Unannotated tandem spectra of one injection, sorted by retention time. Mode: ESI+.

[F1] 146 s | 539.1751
strong (>30%): 539.1749
medium (5-30%): 419.2278 437.2357 439.2378 523.2418
weak (<5%): 89.0579 139.0767 154.0534 167.0245 202.0922 239.0862 241.1061 263.0823 273.0562 299.1053 317.1423 353.1520 375.1843 391.3504 407.0051 420.0365 420.2362 438.2277 440.2133 441.2483 442.2012 443.0984 455.0611 459.2025 461.3026 477.0718 495.1496 523.1884 526.2501 527.1240 527.7223

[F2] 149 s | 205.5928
strong (>30%): 161.0647 163.0285 183.0771
medium (5-30%): 126.0427 139.0520 145.0191 148.0567 160.0569 181.0384 182.0119 189.0438
weak (<5%): 97.9530 117.0380 117.8900 133.0607 137.1308 138.0408 147.0515 150.0327 153.0394 158.1280 164.0259 171.1232 182.0462 196.0885 203.0314

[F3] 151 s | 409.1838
strong (>30%): 407.1888
medium (5-30%): 349.1822 409.1857

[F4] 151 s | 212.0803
strong (>30%): 212.0802
medium (5-30%): 138.0326 139.0520 161.0648 163.0297 174.0716 183.0767 190.0645
weak (<5%): 84.9602 85.9630 91.0547 105.0673 116.9665 117.0357 125.9859 146.0415 147.1129 151.0272 155.0368 162.0672 170.9557 175.1031 177.0662 181.0351 182.0599 184.0796 195.1178 207.0544

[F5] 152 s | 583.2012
strong (>30%): 583.2003
medium (5-30%): 89.0565 396.7174 463.2556 464.2499 481.2568 482.2613 483.2621 564.9928 567.2798 568.2847
weak (<5%): 133.0848 156.0155 167.0727 177.0822 195.0983 239.0886 252.1897 271.0356 305.1642 312.2247 313.0896 321.0228 357.1045 395.9662 405.0416 418.4442 444.1325 479.0182 495.1381 507.0652 518.9539 525.2479 531.9697 539.0994 580.4973

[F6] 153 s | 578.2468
strong (>30%): 481.2621
medium (5-30%): 481.1363 482.2624 483.2599 495.2454
weak (<5%): 151.1144 180.9499 207.0515 213.1624 230.1700 241.0882 248.2109 249.0136 251.0818 255.0057 277.0938 277.1170 283.0790 296.9235 303.1148 307.1701 361.0384 375.1657 415.2714 437.2285 453.2106 479.2354 480.3563 482.2065 482.4684 489.0730 497.2637 512.5603 559.1816 561.2130 567.4016

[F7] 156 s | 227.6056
strong (>30%): 161.0644 163.0293 183.0772 205.0913 207.0523
medium (5-30%): 100.9936 124.9920 126.0450 139.0499 145.0171 148.0581 160.0594 162.0677 174.0739 181.0378 184.0744 189.0441 196.0867 208.0590 225.0628
weak (<5%): 116.1535 139.0924 143.8242 164.0276 171.0330 187.0262 205.0365 206.0915 207.2225

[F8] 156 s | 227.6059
strong (>30%): 161.0645 163.0283 183.0778 189.0427 205.0906 207.0542
medium (5-30%): 126.0449 139.0520 142.9160 143.0006 145.0163 152.0614 174.0706 181.0415 187.0285 196.0857 225.0653
weak (<5%): 89.0573 103.0361 149.0107 152.9550 161.0018 184.0880 185.0818

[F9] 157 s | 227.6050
strong (>30%): 161.0646 205.0912
medium (5-30%): 89.0580 126.0436 139.0522 145.0169 160.0571 163.0284 183.0779 189.0429 207.0520 209.9192 225.0677
weak (<5%): 120.0784 122.0612 125.0204 136.9513 148.0572 157.0145 162.0711 174.0766 180.9741 181.0421 190.0431 190.0556 196.0816 197.8981 199.0790 205.0365 206.0967 208.0605 215.0398

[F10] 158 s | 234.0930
strong (>30%): 161.0662 183.0736 205.0930 234.0921
medium (5-30%): 86.0491 113.9499 133.0835 137.0371 138.0341 139.0530 145.0172 145.1032 151.0278 155.0513 163.0354 173.9950 174.0721 178.9966 181.0413 181.0570 189.0415 190.0438 190.0668 196.0856 203.0737 203.1467 205.0140 206.9853 207.0499 212.0640 217.1001 219.1736 221.0689 225.0580 231.0316

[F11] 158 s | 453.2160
strong (>30%): 451.2146
medium (5-30%): 393.2126 453.2159
weak (<5%): 394.2140

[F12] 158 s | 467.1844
strong (>30%): 465.1935 467.1845
medium (5-30%): 251.0754 277.0907 407.1884 465.2459
weak (<5%): 147.1138 149.0067 155.0949 175.1223 184.9425 203.1393 205.0329 221.0742 221.1272 234.0112 243.0459 257.0923 269.1176 271.1501 273.1282 288.8083 290.9958 351.1889 355.0944 363.0506 363.1589 365.0435 365.1505 369.2579 389.1368 409.1786 425.1223 425.1479 440.2891 449.2159

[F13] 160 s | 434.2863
strong (>30%): 89.0589 133.0858 415.2530 432.2815
medium (5-30%): 177.1116 221.1366 416.2578 417.2587
weak (<5%): 131.0699 134.0878 265.1606 283.1723 309.1877 327.2010 371.2258 434.2829

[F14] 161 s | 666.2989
strong (>30%): 569.3143
medium (5-30%): 564.3676 570.3215 585.3025
weak (<5%): 133.0854 177.0714 177.1111 187.0371 187.0796 189.0483 207.0494 241.0482 243.1287 245.9398 251.0765 278.0963 283.1788 383.0722 457.1652 497.2389 503.3052 508.1964 523.7435 534.7249 562.0550 566.3734 567.3865 567.6412 569.1609 569.2397 571.3125 575.2230 604.5331 635.8400 663.2048 663.2834

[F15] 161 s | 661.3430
strong (>30%): 89.0585 564.3611 569.3141
medium (5-30%): 90.0603 133.0857 134.0890 142.0722 177.1127 178.1166 182.1199 191.1723 219.0972 225.0684 249.1212 265.1653 300.0286 353.2162 364.0690 373.2530 409.1720 424.1084 456.0085 479.9712 481.2466 496.0928 531.9400 547.2991 547.3275 556.8485 564.3101 565.3740 566.3706 579.3435 646.1378 657.5916 658.3466

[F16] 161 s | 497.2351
strong (>30%): 495.2404 497.2336
medium (5-30%): 495.2940
weak (<5%): 225.0919 253.0878 283.1162 393.2015 451.2201 495.1817

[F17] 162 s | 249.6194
strong (>30%): 161.0627 163.0273 205.0911 207.0534 227.1051
medium (5-30%): 89.0580 117.0379 139.0517 145.0147 162.0655 174.0724 181.0364 183.0763 189.0408 196.0842 225.0642 228.1132 233.0694
weak (<5%): 124.9921 126.0449 146.0367 152.0567 182.0660 218.0967 226.1003 234.0714 240.1128

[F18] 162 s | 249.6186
strong (>30%): 161.0637 183.0784 205.0905 207.0545 227.1044
medium (5-30%): 139.0529 145.0173 163.0274 174.0744 181.0386 189.0449 196.0835 208.0602 218.0998 225.0652 233.0703
weak (<5%): 118.9996 148.0529 149.0711 206.0916 225.0911

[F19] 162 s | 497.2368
strong (>30%): 495.2414 497.2358
medium (5-30%): 495.2991

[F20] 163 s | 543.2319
strong (>30%): 497.2276 498.2313
medium (5-30%): 207.0513 233.0662 251.0799 277.0959 453.2010 481.2592 499.2296 541.2740
weak (<5%): 88.1108 163.0254 181.0345 189.0423 221.0708 225.0663 249.0726 249.1324 252.0784 259.0804 278.0986 303.1024 321.1176 347.1318 375.1534 387.0115 403.1054 409.1586 411.1815 455.3159 459.2802 482.2661 497.1602 510.5016 523.2749 543.2381

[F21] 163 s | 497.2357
strong (>30%): 495.2415
medium (5-30%): 437.2365 497.2371

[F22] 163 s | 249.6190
strong (>30%): 183.0760 205.0899 207.0545 227.1042
medium (5-30%): 126.0436 139.0512 145.0158 161.0643 163.0253 164.0284 174.0729 181.0372 189.0409 196.0881 225.0646 228.1013 233.0688
weak (<5%): 89.0573 107.0874 117.0424 204.9404 218.0891 223.0326 225.0897 226.0960 229.1961 241.8424 244.0092

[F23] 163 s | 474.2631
strong (>30%): 89.0591 133.0855 459.2804
medium (5-30%): 177.1118 221.1380 460.2846
weak (<5%): 87.0433 103.0385 265.1645 309.1899 371.2262 415.2529

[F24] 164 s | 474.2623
strong (>30%): 89.0590 133.0855 459.2800
medium (5-30%): 177.1118 221.1373 460.2834
weak (<5%): 87.0431 103.0386 134.0888 265.1637 371.2284 415.2538

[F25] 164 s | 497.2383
strong (>30%): 495.2411
medium (5-30%): 437.2366 497.2422

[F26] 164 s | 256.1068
strong (>30%): 256.1059
medium (5-30%): 125.0375 126.0434 133.0338 143.0008 146.0445 147.0348 159.0830 160.9946 161.0633 169.0565 174.0695 177.0384 183.0768 184.0817 189.0458 190.0559 196.0919 205.0900 215.1397 221.0671 225.0839 227.1004 227.1254 228.0935 235.0946
weak (<5%): 148.0582 152.1458 162.0593 181.0564 191.0402 203.0613 221.1407 231.0503 248.0320 251.0774

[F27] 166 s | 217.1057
strong (>30%): 217.1033
medium (5-30%): 89.0567 101.0590 111.0417 126.0930 143.0394 155.0717 173.0820 174.0804 192.9792 199.0934

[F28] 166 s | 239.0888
strong (>30%): 239.0904
medium (5-30%): 131.0916 138.0676 139.0134 164.0665 195.1036 216.9105 226.1465 231.1158 235.0753
weak (<5%): 206.9301

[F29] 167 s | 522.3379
strong (>30%): 89.0591 133.0853 503.3060 520.3326
medium (5-30%): 177.1116 221.1376 504.3095 505.3127 522.3384
weak (<5%): 87.0435 90.0625 131.0700 134.0890 178.1151 265.1642 271.1289 309.1899 353.2161 415.2542 459.2799

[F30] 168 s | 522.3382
strong (>30%): 89.0590 133.0852 503.3060 520.3323
medium (5-30%): 177.1116 221.1382 504.3093 505.3111 522.3371
weak (<5%): 87.0435 90.0624 131.0697 134.0897 265.1637 309.1894 415.2537 459.2804

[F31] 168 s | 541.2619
strong (>30%): 539.2668 541.2635
medium (5-30%): 481.2617
weak (<5%): 482.2635

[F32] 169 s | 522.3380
strong (>30%): 89.0591 133.0855 503.3063 520.3328
medium (5-30%): 177.1119 221.1379 504.3095 522.3386
weak (<5%): 87.0435 131.0702 134.0889 265.1648 309.1913 415.2551 459.2801 505.3106

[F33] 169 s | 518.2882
strong (>30%): 89.0591 133.0856 503.3063
medium (5-30%): 177.1119 221.1383 504.3101
weak (<5%): 87.0436 103.0384 131.0690 134.0900 265.1643 309.1907 415.2528 459.2791

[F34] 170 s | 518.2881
strong (>30%): 89.0589 133.0853 503.3060
medium (5-30%): 177.1120 221.1384 504.3103
weak (<5%): 87.0435 103.0386 131.0697 134.0890 175.0960 265.1653 459.2777

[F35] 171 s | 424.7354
strong (>30%): 89.0588 135.0202 153.0294 416.2243
medium (5-30%): 109.0022 133.0841 144.0791 151.0165 151.0937 165.0649 177.1114 178.0805 179.0464 187.0857 197.1566 221.1404 223.0745 224.9843 231.1136 240.9995 242.0994 253.1201 259.0372 276.1353 280.1531 297.1568 307.1098 325.0547 330.1651 339.2242 373.1798 382.1637 382.7046 416.1781 416.7206 423.1921

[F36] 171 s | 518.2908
strong (>30%): 89.0593 133.0853 503.3071
medium (5-30%): 103.0375 177.1115 221.1396 504.3103
weak (<5%): 87.0436 131.0724 134.0906 178.1142 191.0932 265.1637 371.2252 415.2569 459.2786 505.3129 518.2859

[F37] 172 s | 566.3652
strong (>30%): 133.0853 547.3322 564.3594
medium (5-30%): 89.0590 177.1118 548.3365 566.3652
weak (<5%): 87.0431 134.0888 221.1381 265.1635 549.3392

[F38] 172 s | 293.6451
strong (>30%): 189.0421 207.0539 233.0687 249.1161 251.0796 271.1303 277.0952
medium (5-30%): 89.0586 133.0845 143.0007 145.0173 152.0591 161.0656 163.0284 181.0379 183.0783 196.0843 218.0958 225.0700 227.1072 240.1107 252.0815 259.0828
weak (<5%): 175.0774 205.0365

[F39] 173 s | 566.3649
strong (>30%): 89.0590 133.0854 547.3329 564.3598
medium (5-30%): 177.1118 221.1383 548.3361 566.3660
weak (<5%): 87.0433 134.0890 265.1643 309.1900 353.2161 503.3049 549.3380

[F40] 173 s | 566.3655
strong (>30%): 89.0590 133.0854 547.3325 564.3594
medium (5-30%): 177.1117 548.3358 566.3640
weak (<5%): 87.0430 134.0890 221.1382 265.1642 309.1912 353.2158 549.3380

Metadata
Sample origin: Homo sapiens
Acquired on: maXis
Study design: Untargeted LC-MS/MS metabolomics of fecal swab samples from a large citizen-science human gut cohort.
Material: feces
Extract: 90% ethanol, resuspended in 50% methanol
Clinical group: unhealthy (not otherwise specified)
Data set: AmericanGut3K dataset
Tags: Fecal
MassIVE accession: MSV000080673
